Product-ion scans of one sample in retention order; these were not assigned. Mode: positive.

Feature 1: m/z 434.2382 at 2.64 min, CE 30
{"Mz": [59.0602,62.0744,74.0962,74.9110,88.1119,97.0645,99.0441,107.0857], "ab": [51,44,45,40,100,61,59,42]}

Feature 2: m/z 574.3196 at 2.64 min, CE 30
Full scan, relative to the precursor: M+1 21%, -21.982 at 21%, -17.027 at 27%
{"Mz": [63.7741,67.8021,99.0429,103.5294,119.0850,303.1614], "ab": [10,11,14,10,100,10]}

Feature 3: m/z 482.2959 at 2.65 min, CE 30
{"Mz": [88.1117,89.0594,102.1277,104.1064,133.0858,157.0875,184.0736,283.1748,392.8052,421.4790], "ab": [46,100,30,65,74,26,87,30,27,30]}

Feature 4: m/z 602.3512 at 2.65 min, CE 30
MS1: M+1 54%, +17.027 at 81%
{"Mz": [119.0852,134.0848,271.1383,294.0773,555.2168], "ab": [100,5,6,5,6]}

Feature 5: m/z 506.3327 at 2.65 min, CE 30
{"Mz": [88.1119,88.9476,97.0647,106.0031,365.2685], "ab": [100,35,40,43,90]}

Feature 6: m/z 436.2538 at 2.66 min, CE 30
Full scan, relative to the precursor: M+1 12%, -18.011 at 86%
{"Mz": [74.0965,91.9242,97.0644,99.0437,202.7932,330.1895], "ab": [85,69,68,100,85,70]}

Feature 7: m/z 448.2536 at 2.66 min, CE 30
{"Mz": [54.8498,59.0609,72.5876,75.4551,87.5354,88.1118,169.0844,185.4734,206.5812], "ab": [20,20,23,21,17,100,24,20,19]}

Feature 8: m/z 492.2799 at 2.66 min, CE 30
{"Mz": [88.1123,101.0595,130.8572,189.8519,281.9060,404.8128,476.3983], "ab": [75,100,70,69,65,76,71]}

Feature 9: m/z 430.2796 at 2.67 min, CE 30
{"Mz": [62.9519,88.1120,123.0802,394.7199], "ab": [33,100,37,28]}

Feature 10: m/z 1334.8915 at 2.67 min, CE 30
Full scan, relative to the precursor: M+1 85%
{"Mz": [166.1589,183.2057,184.1695,202.1073,285.1824,367.2569,385.2709,421.1014,437.3620,467.3491,668.4499,745.3598,750.5255,951.6376,1033.7135,1151.7192,1334.8937], "ab": [7,3,24,5,4,3,11,4,3,10,11,4,11,9,11,4,100]}

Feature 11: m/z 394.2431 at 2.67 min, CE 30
{"Mz": [78.9184,97.0653,111.0615,174.8694,177.8808,184.0744], "ab": [74,88,83,84,81,100]}

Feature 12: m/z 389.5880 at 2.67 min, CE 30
{"Mz": [59.0602,88.1121,97.0647,102.0912,123.1169,165.1854,193.1376,202.1076,216.1229,285.7191], "ab": [65,77,44,100,70,41,42,74,55,49]}

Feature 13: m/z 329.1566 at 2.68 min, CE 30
{"Mz": [131.0329,131.1734,187.1115,200.7615,293.2869,310.3526], "ab": [49,50,100,51,55,45]}

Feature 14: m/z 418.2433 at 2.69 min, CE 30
{"Mz": [74.0966,88.1120,99.0437,164.0808,249.9196], "ab": [67,100,59,50,47]}

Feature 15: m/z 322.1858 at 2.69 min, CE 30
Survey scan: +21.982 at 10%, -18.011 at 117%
{"Mz": [73.2148,79.5674,118.8403,144.5415], "ab": [99,95,100,93]}

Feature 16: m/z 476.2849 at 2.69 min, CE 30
{"Mz": [59.0603,64.9857,113.0596,146.9857,304.0852,383.4525], "ab": [100,81,94,83,83,80]}

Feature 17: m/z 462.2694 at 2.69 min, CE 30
{"Mz": [88.1121,97.0646,102.1273,123.0800,145.9995,315.3122,351.8794], "ab": [100,65,46,40,33,40,41]}

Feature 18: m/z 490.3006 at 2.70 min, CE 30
{"Mz": [60.9288,88.1118,97.0644,422.1138], "ab": [21,100,25,26]}

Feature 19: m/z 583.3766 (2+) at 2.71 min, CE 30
{"Mz": [123.1166,166.1587,202.1071,216.1227,284.1854,285.1818,298.2011,334.7272,375.7668,385.2697,432.7823,476.3164,476.8178,485.2850,567.3646,583.3768,585.3740,768.4630,868.5519,869.5544,982.5826,983.5864], "ab": [26,6,19,56,12,7,9,15,16,6,8,27,13,13,7,100,8,6,18,8,24,12]}

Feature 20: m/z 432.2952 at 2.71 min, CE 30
{"Mz": [56.5274,68.7912,71.6253,88.1119,119.0854,135.0804,187.4754,197.3769,215.6366,243.6700], "ab": [19,19,18,100,52,24,18,18,21,19]}

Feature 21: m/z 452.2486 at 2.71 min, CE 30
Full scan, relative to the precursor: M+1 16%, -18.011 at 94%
{"Mz": [69.0219,97.0649,113.9223,133.0860,193.8140,350.9385,358.1298,434.9861], "ab": [52,54,51,100,58,55,48,56]}

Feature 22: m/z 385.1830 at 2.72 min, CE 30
{"Mz": [63.0897,78.9969,81.1076,88.1115,109.0646,123.0801,255.1211,283.8765], "ab": [74,75,80,99,92,83,100,72]}

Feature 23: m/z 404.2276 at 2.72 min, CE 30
{"Mz": [88.1121,97.0645,101.0600,156.1593,318.7639,374.9436], "ab": [100,45,74,49,57,50]}

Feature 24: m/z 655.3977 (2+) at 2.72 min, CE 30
{"Mz": [184.0739,184.1704,197.1415,202.1082,216.1225,298.1979,360.1631,368.3049,391.7418,406.7475,447.7876,498.2964,548.3407,605.3568,605.8619,655.3982,698.4114,718.1558,1012.6034], "ab": [28,28,11,13,49,10,20,10,11,12,25,17,33,16,10,100,10,11,14]}

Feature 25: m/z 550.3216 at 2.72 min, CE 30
{"Mz": [64.4968,84.2525,129.2936,130.8475,198.9982,246.5661,252.3742,533.1234], "ab": [89,88,100,88,87,86,96,94]}

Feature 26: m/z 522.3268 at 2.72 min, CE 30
{"Mz": [88.1118,97.0649,99.0443,170.1397], "ab": [100,96,78,59]}

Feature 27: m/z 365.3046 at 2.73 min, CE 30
{"Mz": [59.0603,82.9942,123.1165,360.1587], "ab": [51,53,100,71]}

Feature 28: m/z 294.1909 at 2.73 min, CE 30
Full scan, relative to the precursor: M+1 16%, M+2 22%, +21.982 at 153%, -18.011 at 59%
{"Mz": [51.5912,73.7670,80.7841,117.6549,123.0793,173.4378,255.1061], "ab": [86,100,98,85,98,96,84]}

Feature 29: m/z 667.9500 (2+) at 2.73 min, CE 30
{"Mz": [166.1587,184.0730,184.1692,202.1071,284.1858,285.1815,302.1959,375.7665,385.2695,476.3165,476.8174,485.2837,517.3554,517.8565,617.9053,618.4068,667.9500,768.4595,868.5519,869.5559,1151.7302,1152.7299], "ab": [6,13,19,10,5,4,5,8,9,14,6,5,22,12,8,6,100,5,12,5,20,11]}

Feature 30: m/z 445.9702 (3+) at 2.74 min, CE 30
{"Mz": [184.1343,184.1697,193.1392,202.1078,207.6940,234.1785,245.1478,284.1875,284.6837,285.1852,302.1976,334.7280,335.2311,347.0347,445.9693,485.2805,576.3732,576.8787,585.3727,586.3806,593.1234,628.4260], "ab": [13,15,14,33,10,35,12,14,32,12,13,100,28,10,76,19,31,15,56,14,10,12]}

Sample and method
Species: Caenorhabditis elegans
Instrument: Thermo Orbitrap ID-X Tribrid
Material: whole worms (day 1 adults)
Medium: NGM plates with OP50, 51 mM NaCl
Time: day 1 adult
Method: positive mode lipidomics, C18
Genotype: osm-8(dr170) mutant
Run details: sample source: C.Elegans tissue
Dataset: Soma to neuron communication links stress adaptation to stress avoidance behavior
